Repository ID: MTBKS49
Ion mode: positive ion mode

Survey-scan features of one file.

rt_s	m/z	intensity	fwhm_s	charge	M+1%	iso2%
357	335.055	3.8e1	4	-	-	-
358	538.041	1.4e2	5	-	-	-
358	451.077	1.4e2	3	-	-	-
358	138.127	1.3e2	3	-	-	-
358	550.036	1.1e2	6	-	-	-
358	532.044	1.0e2	4	-	-	-
358	252.109	8.8e1	6	-	-	-
358	414.160	7.5e1	5	-	-	-
358	371.989	7.5e1	3	-	-	-
358	573.045	6.5e1	3	-	-	-
358	234.100	6.1e1	4	-	-	-
358	326.103	5.6e1	4	-	-	-
358	687.933	5.6e1	2	-	-	-
358	170.100	5.4e1	4	-	-	-
358	504.067	4.3e1	5	-	-	-
358	447.085	4.3e1	3	-	-	-
358	434.076	4.0e1	3	-	-	-
358	380.154	3.6e1	3	-	-	-
358	506.072	3.6e1	5	-	-	-
358	202.125	1.4e2	4	1	16	-
358	538.033	1.3e2	4	-	-	-
358	488.133	1.2e2	3	1	44	-
358	294.027	1.0e2	3	-	-	-
358	459.126	8.5e1	4	-	-	-
358	552.031	6.1e1	6	-	-	-
358	373.985	5.3e1	4	-	-	-
358	506.062	4.5e1	4	-	-	-
358	333.058	4.1e1	4	-	-	-
359	337.105	1.4e2	3	1	22	-
359	545.056	9.2e1	4	1	30	-
359	308.031	5.2e1	4	-	-	-
359	527.054	4.6e1	4	-	-	-
360	407.085	5.4e1	4	-	-	-
362	149.932	6.8e1	3	-	-	-
362	141.958	7.8e1	21	-	-	-
364	114.958	4.6e1	12	-	-	-
364	149.024	3.9e1	59	-	-	-
365	128.951	4.2e1	17	-	-	-
365	186.970	9.2e1	4	-	-	-
366	149.933	7.4e1	10	-	-	-
